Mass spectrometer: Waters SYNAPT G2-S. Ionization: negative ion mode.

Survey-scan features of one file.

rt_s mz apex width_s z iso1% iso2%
312 397.150 2.9e2 6 - - -
313 483.178 4.0e3 5 1 24 6
313 391.197 1.7e3 6 - - -
313 265.144 1.4e3 10 - - -
313 157.086 1.1e3 5 - - -
313 443.193 7.2e2 5 - - -
313 196.098 6.9e2 6 - - -
313 440.170 5.6e2 4 - - -
313 391.157 3.6e2 7 - - -
313 295.156 3.2e2 7 - - -
314 200.129 1.1e3 5 - - -
314 395.175 6.1e2 5 - - -
314 389.181 3.0e2 7 - - -
315 565.025 3.6e2 21 - - -
315 230.139 3.6e2 3 - - -
315 371.171 3.3e2 5 - - -
315 411.170 2.7e2 10 - - -
315 162.023 2.6e2 21 - - -
316 284.150 2.9e3 5 - - -
316 355.140 2.8e3 5 1 14 -
316 429.212 1.1e3 9 - - -
316 435.223 9.6e2 5 - - -
316 269.140 7.6e2 6 - - -
316 475.089 7.3e2 8 1 48 -
316 431.228 6.4e2 11 - - -
316 283.155 3.7e2 8 - - -
316 263.113 3.2e2 21 - - -
317 174.956 1.2e3 48 - - -
317 373.187 9.9e2 9 - - -
317 334.133 9.6e2 8 1 27 -
317 577.250 7.7e2 4 - - -
317 286.166 4.6e2 7 - - -
317 493.136 4.3e2 6 - - -
317 824.488 4.3e2 5 - - -
318 256.155 2.9e3 6 1 17 -
318 270.135 1.4e3 7 - - -
318 245.139 1.3e3 6 - - -
318 243.124 8.3e2 5 - - -
318 695.181 3.9e2 8 - - -
318 265.108 3.5e2 8 - - -
318 401.147 3.2e2 6 - - -
318 297.171 3.1e2 9 - - -
318 124.007 2.6e2 10 - - -
319 473.146 4.0e3 7 1 26 10
319 329.028 9.6e2 13 - - -
319 459.225 5.3e2 8 - - -
319 251.090 5.0e2 5 - - -
319 1058.474 4.7e2 7 2 103 -
319 255.161 3.4e2 13 - - -
319 282.137 3.3e2 10 - - -
319 430.219 3.0e2 11 - - -
319 299.186 2.9e2 9 - - -
320 266.140 2.7e3 6 1 20 -
320 339.109 1.5e3 6 - - -
320 263.128 9.3e2 8 - - -
320 381.229 5.6e2 5 - - -
320 364.144 4.5e2 9 - - -
320 432.231 3.3e2 12 - - -
322 254.101 1.2e3 6 - - -
322 316.071 8.5e2 4 - - -
322 259.097 6.2e2 5 - - -
322 157.123 5.8e2 5 - - -
322 142.124 4.5e2 6 - - -
322 558.135 3.6e2 14 - - -
323 456.158 2.1e3 21 - - -
323 375.166 1.2e3 6 1 26 -
323 271.117 6.5e2 6 - - -
323 345.156 6.0e2 8 - - -
323 343.141 3.0e2 5 - - -
323 463.253 2.7e2 4 - - -
324 433.114 3.1e3 6 1 20 -
324 267.124 3.1e2 11 - - -
324 455.098 2.6e2 6 - - -
325 471.091 1.3e3 5 1 28 -
325 224.048 8.1e2 5 - - -
325 196.098 6.6e2 4 - - -
325 191.144 5.9e2 6 - - -
325 323.198 5.6e2 5 - - -
325 171.102 3.6e2 20 - - -
325 383.008 3.2e2 14 - - -
325 429.219 3.1e2 12 - - -
326 273.077 2.3e3 6 1 17 -
326 495.054 1.2e3 7 1 25 -
326 223.040 7.0e2 5 - - -
326 240.124 5.9e2 5 - - -
326 289.067 5.6e2 8 - - -
326 457.160 5.0e2 8 1 45 -
326 321.038 4.9e2 5 - - -
326 481.123 4.4e2 5 - - -
326 204.983 2.9e2 7 - - -
327 201.113 3.3e3 5 1 16 -
327 297.040 2.4e3 7 1 19 -
327 437.150 2.3e3 4 - - -
327 443.166 2.3e3 5 - - -
327 154.022 1.9e3 45 1 20 -
327 283.050 1.7e3 5 - - -
327 459.134 1.5e3 4 - - -
327 137.097 1.2e3 5 - - -
327 447.130 7.1e2 6 - - -
327 421.184 6.9e2 4 - - -
327 452.115 6.5e2 4 - - -
327 445.209 6.0e2 5 - - -
327 475.107 4.8e2 4 - - -
327 274.156 4.0e2 4 - - -
327 337.018 3.8e2 10 - - -
327 401.182 3.3e2 14 - - -
327 123.008 2.8e2 9 - - -
327 258.038 2.7e2 15 - - -
327 545.048 2.6e2 19 - - -
328 473.146 3.4e3 6 1 26 -
328 260.990 2.3e3 21 1 17 14
328 237.053 2.3e3 5 1 14 -
328 269.140 1.1e3 7 - - -
328 332.190 9.8e2 4 - - -
328 211.097 4.7e2 4 - - -
328 225.149 3.7e2 4 - - -
328 319.047 3.6e2 5 - - -
328 373.188 3.6e2 7 - - -
328 351.036 3.1e2 8 - - -
329 439.162 3.0e3 6 1 22 6
329 135.008 2.5e3 33 - - -
329 175.024 1.5e3 8 - - -
329 369.119 7.4e2 6 - - -
329 280.119 6.9e2 6 - - -
329 401.143 6.2e2 12 - - -
329 439.068 5.9e2 7 - - -
329 461.143 5.6e2 6 - - -
329 423.168 5.5e2 5 - - -
329 215.129 4.4e2 10 - - -
329 565.028 3.5e2 23 - - -
330 410.128 4.2e3 8 1 22 6
330 149.024 1.7e3 6 - - -
330 527.085 1.2e3 8 1 19 -
330 401.146 9.2e2 7 - - -
330 377.182 7.1e2 6 - - -
330 285.171 5.7e2 7 - - -
330 219.105 4.4e2 12 - - -
330 351.049 4.3e2 5 - - -
330 313.165 3.0e2 25 - - -
330 353.034 3.0e2 26 - - -
331 387.167 1.5e3 6 - - -
331 336.026 1.3e3 18 - - -
331 212.002 1.0e3 71 - - -
331 577.248 8.7e2 6 - - -
331 234.974 8.7e2 17 - - -
331 273.171 7.3e2 6 - - -
331 272.149 6.6e2 5 - - -
331 225.113 6.4e2 6 - - -
331 544.050 5.8e2 12 - - -
331 579.120 3.5e2 9 - - -
331 415.195 3.1e2 8 - - -
331 447.187 2.8e2 12 - - -
332 199.134 1.2e3 5 - - -
332 265.106 1.0e3 5 - - -
332 379.144 7.2e2 5 - - -
332 259.097 5.7e2 5 - - -
332 369.065 4.1e2 14 - - -
334 260.096 3.8e3 43 1 18 -
334 459.235 3.0e3 4 - - -
334 197.155 3.2e2 6 - - -
334 246.142 2.9e2 22 - - -
334 136.012 2.8e2 22 - - -
335 116.035 3.9e3 4 - - -
335 109.029 3.4e3 46 1 14 -
335 543.045 1.8e3 27 - - -
335 310.127 8.2e2 4 - - -
335 598.127 5.2e2 9 - - -
335 362.088 3.3e2 4 - - -
335 364.147 2.9e2 10 - - -
336 196.098 2.1e3 5 - - -
337 447.130 2.0e3 5 - - -
337 345.155 8.8e2 5 - - -
337 413.122 8.5e2 4 - - -
337 413.181 7.3e2 4 - - -
337 273.985 6.9e2 22 - - -
337 495.117 4.9e2 5 - - -
337 357.154 3.9e2 5 - - -
337 256.059 2.7e2 10 - - -
337 262.091 2.6e2 9 - - -
338 557.134 2.6e3 18 1 31 13
338 245.139 2.1e3 9 - - -
338 254.140 1.8e3 5 - - -
338 459.094 1.7e3 5 - - -
338 731.164 9.8e2 5 - - -
338 315.102 4.2e2 20 - - -
338 373.148 3.9e2 4 - - -
338 432.225 2.6e2 11 - - -
339 262.112 2.2e3 30 1 13 -
339 431.229 2.1e3 4 - - -
339 267.066 1.8e3 4 - - -
339 166.087 1.4e3 4 - - -
339 252.043 1.0e3 7 - - -
339 558.135 1.0e3 6 1 33 -
339 343.120 7.6e2 4 - - -
339 462.967 6.6e2 9 - - -
339 799.092 5.4e2 4 - - -
339 511.179 4.4e2 6 - - -
339 579.117 4.1e2 17 - - -
339 509.016 3.5e2 12 - - -
339 271.060 3.3e2 20 - - -
339 333.408 3.3e2 7 - - -
339 427.197 3.2e2 14 - - -
340 349.186 1.6e3 5 - - -
340 223.040 1.3e3 14 - - -
340 225.055 9.3e2 15 - - -
340 362.165 8.7e2 16 - - -
340 415.189 8.4e2 10 - - -
340 527.033 4.5e2 11 - - -
340 333.680 4.4e2 8 - - -
340 433.113 3.8e2 7 - - -
340 352.021 3.0e2 13 - - -
340 333.655 2.8e2 16 - - -
340 691.019 2.6e2 12 - - -
341 221.079 3.3e3 5 - - -
341 689.006 3.0e3 9 - - -
341 373.129 2.5e3 4 - - -
341 401.146 1.8e3 6 - - -
341 507.151 1.6e3 4 - - -
341 695.177 1.0e3 15 1 52 -
341 452.957 7.3e2 15 - - -
341 445.078 7.0e2 6 - - -
341 704.980 4.9e2 11 - - -
341 197.060 4.1e2 15 - - -
341 333.715 3.2e2 12 - - -
341 568.113 3.2e2 16 - - -
341 185.119 3.2e2 11 - - -
341 187.098 2.5e2 9 - - -
342 285.134 2.6e3 5 - - -
342 479.103 2.2e3 5 - - -
342 365.034 1.9e3 12 1 25 -
342 449.109 1.9e3 5 1 21 -
342 224.047 1.7e3 13 - - -
342 549.257 1.6e3 5 - - -
342 838.392 1.3e3 7 - - -
342 241.145 1.1e3 9 - - -
342 269.139 1.0e3 5 - - -
342 389.213 9.6e2 4 - - -
342 196.051 6.5e2 8 - - -
342 475.091 5.0e2 8 - - -
342 385.149 5.0e2 7 - - -
342 333.725 4.0e2 7 - - -
342 333.622 3.6e2 9 - - -
342 421.162 3.6e2 12 - - -
342 333.707 3.4e2 8 - - -
342 253.537 2.8e2 12 - - -
342 333.631 2.6e2 12 - - -
342 477.180 2.6e2 16 - - -
343 463.125 2.9e3 3 1 19 -
343 367.014 1.9e3 13 - - -
343 554.110 1.5e3 6 - - -
343 266.101 1.3e3 7 - - -
343 371.134 1.1e3 4 - - -
343 195.045 9.7e2 16 - - -
343 209.060 9.1e2 14 - - -
343 427.161 8.0e2 6 - - -
343 360.112 7.0e2 10 - - -
343 395.172 6.6e2 6 - - -
343 691.004 6.1e2 8 - - -
343 285.077 5.8e2 14 - - -
343 197.120 3.3e2 4 - - -
343 333.605 3.2e2 6 - - -
343 455.156 3.2e2 11 - - -
343 621.115 2.9e2 8 - - -
344 222.078 1.9e3 6 - - -
344 421.210 1.6e3 5 - - -
344 351.018 1.5e3 17 - - -
344 690.009 1.1e3 10 - - -
344 421.115 6.5e2 11 - - -
344 719.014 4.6e2 10 - - -
344 371.172 4.2e2 5 - - -
344 337.007 4.2e2 12 - - -
344 333.592 3.8e2 13 - - -
344 308.060 3.2e2 9 - - -
346 439.165 4.6e3 4 1 33 6
346 373.151 2.0e3 4 - - -
346 443.192 2.0e3 4 1 27 -
346 400.995 6.7e2 13 - - -
346 167.050 4.2e2 12 - - -
346 334.132 3.5e2 12 - - -
346 179.056 2.9e2 7 - - -
346 273.006 2.8e2 10 - - -
347 359.171 3.7e3 4 - - -
347 287.187 3.7e3 4 1 12 -
347 257.082 2.4e3 4 - - -
347 363.167 2.2e3 4 1 24 -
347 381.102 2.2e3 9 1 20 -
347 267.135 1.0e3 4 - - -
347 547.018 7.6e2 16 1 38 -
347 243.124 5.4e2 5 - - -
347 291.090 5.2e2 21 - - -
347 226.056 3.3e2 4 - - -
348 271.155 2.0e3 9 - - -
348 255.160 1.4e3 4 - - -
348 301.130 7.4e2 4 - - -
348 208.098 6.8e2 7 - - -
348 361.186 6.3e2 5 - - -
348 208.053 5.2e2 15 - - -
348 301.149 4.8e2 4 - - -
348 196.054 3.9e2 12 - - -
348 225.149 3.8e2 6 - - -
348 460.230 3.4e2 10 - - -
348 461.240 3.3e2 9 - - -
349 391.199 4.7e3 4 - - -
349 459.235 3.8e3 7 - - -
349 429.176 2.1e3 6 - - -
349 270.135 7.4e2 5 - - -
349 321.044 6.0e2 13 - - -
349 339.109 4.8e2 6 - - -
349 525.193 4.0e2 5 - - -
349 287.023 3.8e2 9 - - -
349 266.140 3.8e2 23 - - -
350 431.229 3.2e3 8 - - -
350 432.226 3.2e3 4 1 25 -
350 269.176 1.8e3 5 - - -
350 442.152 1.2e3 6 1 41 -
350 359.135 1.1e3 6 - - -
350 179.108 9.2e2 4 - - -
350 559.114 7.5e2 19 1 39 -
350 357.005 4.3e2 15 - - -
350 499.082 3.7e2 14 - - -
350 349.089 2.8e2 7 - - -
351 239.069 3.9e3 5 - - -
351 157.123 3.9e3 5 - - -
351 245.139 3.0e3 5 - - -
351 447.198 2.8e3 5 - - -
351 463.165 2.6e3 5 - - -
351 215.002 2.2e3 10 1 13 -
351 425.216 2.2e3 5 - - -
351 287.150 1.8e3 3 - - -
351 183.103 1.7e3 5 - - -
351 457.153 1.5e3 5 - - -
351 287.107 1.4e3 10 - - -
351 301.039 1.2e3 5 - - -
351 456.145 1.2e3 6 - - -
351 123.081 1.0e3 5 - - -
351 318.138 9.6e2 8 - - -
351 621.110 9.2e2 9 1 23 -
351 321.063 7.6e2 10 - - -
351 479.137 7.3e2 6 - - -
351 162.023 5.1e2 22 - - -
351 218.979 5.0e2 11 - - -
351 135.045 4.9e2 11 - - -
351 372.147 4.3e2 11 - - -
351 428.138 3.7e2 9 - - -
351 289.040 2.7e2 10 - - -
352 211.043 4.7e3 10 1 17 -
352 268.038 3.7e3 12 - - -
352 477.142 2.9e3 4 - - -
352 358.134 2.6e3 7 - - -
352 527.049 2.1e3 22 - - -
352 303.145 2.1e3 5 - - -
352 525.271 2.1e3 4 - - -
352 725.350 1.6e3 6 - - -
352 417.213 1.1e3 14 1 31 -
352 240.042 9.5e2 12 - - -
352 376.144 6.9e2 13 - - -
352 1037.386 6.0e2 6 - - -
352 245.012 5.8e2 9 - - -
352 555.118 4.4e2 21 - - -
352 485.157 3.1e2 7 - - -
353 287.186 2.1e3 7 - - -
353 403.198 1.4e3 8 - - -
353 525.155 1.3e3 7 - - -
353 509.040 7.7e2 15 - - -
353 498.077 7.6e2 14 1 36 -
353 381.158 6.9e2 11 - - -
353 387.130 5.8e2 6 - - -
353 417.118 5.7e2 8 - - -
353 359.022 3.7e2 8 - - -
353 291.083 3.1e2 9 - - -
353 341.124 2.7e2 10 - - -
354 449.109 4.7e3 10 - - -
354 389.182 4.5e3 5 - - -
354 445.245 2.5e3 5 1 27 -
354 227.129 2.5e3 5 - - -
354 284.151 2.4e3 6 - - -
354 526.039 1.9e3 22 - - -
354 363.203 1.7e3 5 - - -
354 268.156 1.4e3 7 - - -
354 273.077 1.3e3 8 - - -
354 529.067 1.3e3 21 - - -
354 455.192 1.1e3 5 - - -
354 397.186 8.3e2 9 - - -
354 265.145 6.9e2 11 - - -
354 174.956 5.7e2 13 - - -
354 519.058 5.0e2 15 - - -
354 405.214 4.8e2 11 - - -
354 413.052 4.2e2 10 - - -
354 378.156 4.2e2 13 - - -
354 213.113 4.0e2 8 - - -
354 282.144 3.7e2 15 - - -
354 295.155 3.5e2 16 - - -
354 288.063 3.3e2 5 - - -
354 251.129 2.9e2 15 - - -
354 409.151 2.8e2 22 - - -
354 543.082 2.8e2 19 - - -
355 320.151 4.4e3 3 - - -
355 383.045 4.1e3 11 1 21 -
355 497.077 3.2e3 14 1 26 9
355 387.165 2.9e3 10 - - -
